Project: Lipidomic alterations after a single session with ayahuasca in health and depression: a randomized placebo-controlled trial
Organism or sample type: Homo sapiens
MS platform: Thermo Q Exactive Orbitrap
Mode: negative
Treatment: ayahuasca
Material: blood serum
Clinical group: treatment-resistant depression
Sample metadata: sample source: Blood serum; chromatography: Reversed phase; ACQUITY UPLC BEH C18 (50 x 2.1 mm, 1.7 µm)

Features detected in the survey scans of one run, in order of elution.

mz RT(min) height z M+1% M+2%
653.5368 10.88 1.1e6 1 52 -
679.5525 10.89 1.4e6 1 49 -
387.0264 10.89 1.1e6 - - -
250.9816 10.89 6.1e5 - - -
675.6666 10.90 1.1e6 1 49 -
381.0094 10.91 4.7e6 1 13 -
463.0128 10.91 1.8e6 - - -
529.4631 10.92 8.0e5 1 38 -
493.4992 10.92 7.0e5 1 42 -
545.0157 10.92 6.2e5 - - -
507.5146 10.95 7.9e5 1 38 -
609.3866 10.97 8.0e5 1 57 -
655.5525 10.98 1.1e6 - - -
949.8558 10.98 5.8e5 1 64 -
651.6056 11.00 1.2e6 1 47 -
423.4210 11.00 6.6e5 1 36 -
746.5142 11.01 9.1e5 1 49 -
279.9181 11.01 9.0e5 - - -
683.5949 11.02 1.1e6 - - -
682.5923 11.02 6.0e5 - - -
706.6363 11.03 1.2e6 1 38 -
717.7135 11.06 8.5e5 1 59 -
535.5463 11.07 7.1e5 1 54 -
683.5867 11.08 1.0e6 1 44 -
714.5085 11.10 6.8e5 - - -
913.5575 11.10 6.1e5 1 69 43
389.2736 11.11 1.1e6 1 23 -
549.5618 11.11 8.1e5 - - -
773.5979 11.13 7.1e5 1 42 -
759.7606 11.14 6.6e5 1 58 -
856.5620 11.15 2.8e6 - - -
794.5720 11.15 9.0e5 - - -
279.9180 11.16 1.3e6 - - -
853.5911 11.19 1.0e7 1 65 33
793.5676 11.19 1.3e6 - - -
907.5628 11.19 9.0e5 1 76 -
829.5467 11.20 4.3e6 1 63 60
857.5667 11.20 2.1e6 1 40 19
935.5947 11.20 8.5e5 1 65 46
1039.5298 11.20 6.0e5 1 80 95
985.5979 11.22 9.8e5 - - -
723.5163 11.22 8.1e5 - - -
867.6069 11.22 5.8e5 - - -
197.0488 11.25 1.3e7 1 6 2
865.6077 11.25 9.5e5 - - -
591.6086 11.26 6.5e5 1 49 -
722.5139 11.27 1.7e6 - - -
986.5998 11.27 6.9e5 1 65 -
930.6056 11.27 6.5e5 - - -
925.6309 11.29 4.6e6 1 72 44
715.5860 11.29 1.3e6 1 57 33
866.6111 11.29 6.6e5 - - -
804.6473 11.31 9.9e5 - - -
895.6382 11.31 7.8e5 1 76 40
776.6161 11.32 3.5e7 - - -
778.5880 11.32 1.3e7 1 61 26
751.5693 11.32 8.3e6 1 57 -
754.5697 11.32 2.4e6 - - -
829.5853 11.32 1.7e6 - - -
929.6047 11.32 1.2e6 - - -
762.6002 11.32 1.1e6 - - -
748.5297 11.32 1.1e6 1 59 -
857.6161 11.32 7.5e5 - - -
901.5864 11.34 1.8e6 1 75 69
775.6136 11.35 5.8e7 - - -
777.6168 11.35 1.5e7 1 23 -
761.5983 11.35 1.9e6 - - -
928.5999 11.35 1.4e6 - - -
753.5683 11.37 4.2e6 - - -
830.5877 11.37 1.0e6 1 53 -
755.5704 11.37 9.0e5 1 29 -
803.6449 11.38 1.5e6 - - -
115.0765 11.53 1.3e6 - - -
198.0482 11.55 6.0e5 - - -
279.9181 11.61 1.4e6 - - -
337.2363 11.71 1.2e6 - - -
327.2542 11.73 6.5e5 - - -
155.0714 11.80 6.1e5 - - -
421.2996 11.81 9.3e5 - - -
283.2644 11.86 1.8e7 - - -
157.1234 11.86 2.9e6 1 14 -
192.1395 11.86 6.3e5 - - -
271.2282 11.86 5.9e5 - - -
255.2331 11.87 1.5e7 - - -
227.2018 11.87 2.9e6 - - -
365.2673 11.87 1.7e6 - - -
393.2681 11.87 8.9e5 - - -
297.2801 11.87 6.6e5 - - -
257.1397 11.90 7.5e5 - - -
315.1452 11.90 7.0e5 - - -
185.1548 11.91 8.5e5 - - -
381.3376 11.93 8.1e5 - - -
297.2436 11.96 2.1e6 - - -
241.2174 11.97 2.6e6 1 17 -
313.1652 11.98 9.4e5 - - -
243.1239 11.98 7.4e5 - - -
171.1028 11.99 1.5e6 - - -
329.1608 11.99 6.4e5 - - -
331.1401 11.99 6.4e5 - - -
331.1765 12.00 5.8e5 - - -
